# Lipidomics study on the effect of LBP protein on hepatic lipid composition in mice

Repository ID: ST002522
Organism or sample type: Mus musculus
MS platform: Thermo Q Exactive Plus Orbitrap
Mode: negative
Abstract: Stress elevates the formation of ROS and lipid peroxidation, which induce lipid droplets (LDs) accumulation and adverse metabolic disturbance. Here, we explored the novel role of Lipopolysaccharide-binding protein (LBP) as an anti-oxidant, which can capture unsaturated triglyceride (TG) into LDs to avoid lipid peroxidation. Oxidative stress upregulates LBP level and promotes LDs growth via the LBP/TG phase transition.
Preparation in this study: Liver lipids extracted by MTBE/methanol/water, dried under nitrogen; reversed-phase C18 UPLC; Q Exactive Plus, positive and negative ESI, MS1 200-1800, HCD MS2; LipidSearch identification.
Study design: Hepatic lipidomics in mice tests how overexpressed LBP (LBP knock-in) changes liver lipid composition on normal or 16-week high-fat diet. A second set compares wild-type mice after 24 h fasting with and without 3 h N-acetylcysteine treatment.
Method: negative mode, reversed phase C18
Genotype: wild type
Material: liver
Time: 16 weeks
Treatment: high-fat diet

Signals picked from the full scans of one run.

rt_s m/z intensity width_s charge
1219 497.8439 9.4e4 23 -
1219 228.9010 7.7e4 53 -
1219 300.9179 7.6e4 20 -
1219 276.0502 5.6e4 25 -
1219 1092.2991 5.2e4 14 -
1219 415.1066 5.1e4 23 -
1219 230.8979 5.1e4 14 -
1219 231.8693 4.2e4 16 -
1219 391.8938 4.2e4 33 -
1219 422.8336 4.1e4 23 -
1221 377.0831 2.4e5 18 -
1221 425.8624 2.3e5 23 -
1221 296.8881 1.7e5 34 -
1221 432.8622 1.6e5 14 -
1221 341.1066 1.5e5 23 -
1221 502.8464 1.2e5 12 -
1221 298.8851 1.2e5 31 -
1221 570.8339 1.1e5 16 -
1221 469.1068 8.9e4 53 -
1221 366.8721 8.2e4 16 -
1221 330.8651 7.9e4 34 -
1221 427.8595 7.8e4 20 -
1221 388.8234 7.7e4 61 -
1221 368.8872 6.4e4 23 -
1221 537.0942 5.9e4 37 -
1221 452.8816 5.3e4 16 -
1221 524.7976 4.6e4 34 -
1221 210.9499 4.6e4 15 -
1221 619.7951 4.5e4 12 -
1221 694.7816 4.2e4 10 -
1222 493.8493 2.0e5 18 1
1222 500.8494 1.7e5 16 -
1222 629.8244 1.1e5 18 -
1222 412.8495 1.1e5 37 -
1222 458.8643 9.5e4 11 -
1222 379.0802 8.9e4 15 -
1222 572.8688 6.7e4 22 -
1222 451.8650 5.8e4 20 -
1222 431.8535 4.9e4 72 -
1222 584.8100 4.7e4 10 -
1223 371.8984 2.7e5 80 -
1223 568.8367 1.5e5 18 -
1223 526.8509 1.3e5 14 -
1223 561.8372 1.2e5 23 -
1223 394.8502 1.1e5 10 -
1223 334.8951 1.1e5 22 -
1223 453.9378 9.9e4 18 -
1223 434.8590 9.5e4 16 -
1223 416.8440 8.0e4 39 -
1223 375.8752 6.7e4 16 -
1223 706.8075 6.2e4 19 -
1223 365.9095 6.0e4 25 -
1223 496.7510 5.7e4 27 -
1223 366.7298 5.0e4 8 -
1223 755.7698 3.8e4 10 -
1225 308.9139 2.0e5 27 -
1225 466.8389 1.3e5 23 -
1225 392.8534 1.2e5 10 -
1225 398.8521 1.2e5 23 -
1225 504.8801 1.1e5 30 -
1225 240.9268 1.1e5 29 -
1225 470.8691 1.1e5 15 -
1225 362.7339 1.0e5 14 -
1225 270.7987 1.0e5 8 -
1225 704.8103 9.7e4 20 -
1225 638.8214 7.8e4 15 -
1225 484.8307 7.3e4 19 -
1225 336.8921 6.7e4 15 -
1225 527.8678 6.6e4 21 -
1225 272.7957 6.4e4 8 -
1225 381.9561 6.2e4 23 -
1225 396.8486 5.6e4 12 -
1225 459.8807 5.3e4 23 -
1225 472.8664 5.3e4 16 -
1225 563.8336 5.1e4 15 -
1225 308.8678 4.3e4 46 -
1225 266.9081 3.8e4 8 -
1226 586.6854 2.3e5 14 -
1226 404.8791 2.1e5 16 -
1226 587.6869 1.7e5 12 -
1226 594.8408 1.4e5 15 -
1226 469.0180 1.4e5 24 -
1226 523.0856 1.3e5 18 -
1226 636.8239 1.2e5 18 -
1226 697.8119 1.1e5 18 -
1226 538.8561 8.6e4 24 -
1226 674.8302 8.4e4 8 -
1226 552.8184 7.3e4 22 -
1226 774.7963 6.0e4 16 -
1226 364.7305 5.8e4 18 -
1226 608.8414 5.5e4 11 -
1226 326.8635 5.1e4 11 -
1226 633.8177 5.1e4 14 -
1226 455.8594 5.0e4 10 -
1226 383.8779 4.9e4 27 -
1226 225.9582 4.5e4 22 -
1226 474.8651 4.2e4 7 -
1228 402.8822 2.7e5 24 -
1228 455.0990 2.6e5 19 -
1228 575.8604 2.2e5 24 -
1228 376.9006 1.9e5 23 -
1228 333.9358 1.4e5 27 -
1228 401.9228 1.3e5 30 -
1228 475.8833 1.2e5 30 -
1228 406.8779 1.1e5 20 -
1228 606.8433 9.3e4 30 -
1228 620.8059 8.1e4 18 -
1228 505.8783 7.9e4 12 -
1228 324.8664 7.6e4 11 -
1228 528.8485 5.6e4 16 -
1228 765.7983 5.5e4 20 -
1228 595.8547 5.2e4 19 -
1228 549.8613 4.4e4 12 -
1228 663.8415 4.4e4 12 -
1229 716.8376 1.9e5 20 -
1229 534.8260 1.3e5 20 -
1229 611.8584 9.0e4 29 -
1229 756.7799 7.6e4 8 -
1229 265.9488 7.1e4 42 -
1229 388.1153 6.9e4 22 -
1229 833.7842 6.6e4 14 -
1230 605.8849 1.2e5 24 -
1230 543.8703 1.2e5 33 -
1230 670.8013 8.4e4 24 -
1230 452.8447 7.9e4 34 -
1230 443.8623 7.9e4 23 -
1230 647.8555 6.8e4 26 -
1230 405.8811 5.6e4 8 -
1230 579.8376 5.2e4 11 -
1230 540.8536 5.1e4 8 -
1230 569.8455 5.1e4 44 -
1232 779.8210 1.2e5 23 -
1232 772.7971 9.0e4 24 -
1232 588.8204 7.9e4 26 -
1232 428.9586 5.9e4 34 -
1232 214.9506 5.7e4 70 -
1232 587.8400 5.1e4 16 -
1233 512.8750 2.1e5 29 -
1233 711.8339 1.6e5 24 -
1233 986.7884 1.0e5 19 -
1233 572.8498 1.0e5 45 -
1233 602.8137 9.6e4 19 -
1233 824.8046 9.3e4 22 -
1233 1070.7557 9.1e4 23 -
1233 1054.7757 9.0e4 17 -
1233 511.8493 7.9e4 16 -
1233 564.9331 6.8e4 26 -
1233 360.9719 6.7e4 8 -
1233 694.8547 6.0e4 11 -
1233 480.8366 5.9e4 19 -
1233 738.7886 5.9e4 12 -
1234 850.8141 2.7e5 18 -
1234 648.8505 1.9e5 22 -
1234 643.8475 1.8e5 26 -
1234 537.8990 1.5e5 20 -
1234 469.9105 1.4e5 28 -
1234 843.8139 1.3e5 20 -
1234 301.5425 1.3e5 16 -
1234 815.8182 1.0e5 17 -
1234 847.8081 9.3e4 22 -
1234 664.8245 7.6e4 22 -
1234 501.8605 7.3e4 11 -
1234 883.8053 5.9e4 8 -
1234 742.8152 4.7e4 12 -
1236 1064.8054 2.3e5 14 -
1236 922.8136 2.2e5 16 1
1236 249.9620 1.8e5 31 -
1236 918.8018 1.8e5 19 -
1236 770.8609 1.6e5 20 -
1236 775.8271 1.6e5 27 -
1236 1132.7909 1.4e5 9 -
1236 679.8449 1.2e5 26 -
1236 651.8679 9.7e4 30 -
1236 892.7940 7.5e4 23 -
1236 915.7945 7.3e4 12 -
1236 496.9460 7.1e4 29 -
1236 621.8137 7.0e4 41 -
1236 755.8526 6.3e4 18 -
1236 906.8345 6.1e4 11 -
1236 215.0662 5.0e4 40 -
1236 470.8919 4.9e4 31 -
1236 636.8868 4.7e4 12 -
1237 944.8045 1.8e5 20 -
1237 784.8261 1.5e5 18 -
1237 692.8506 1.4e5 30 -
1237 855.8274 1.2e5 13 -
1237 787.8416 1.1e5 12 -
1237 1006.7730 1.1e5 19 -
1237 852.8133 1.1e5 14 -
1237 673.8684 1.1e5 27 -
1237 741.8529 1.1e5 27 -
1237 756.8175 1.0e5 27 -
1237 864.7817 1.0e5 33 -
1237 606.8689 9.7e4 19 -
1237 912.7863 7.8e4 25 -
1237 632.9212 7.2e4 18 -
1237 655.8271 6.6e4 31 -
1237 960.7809 6.2e4 15 -
1237 715.8432 5.5e4 20 -
1237 513.3392 4.4e4 8 -
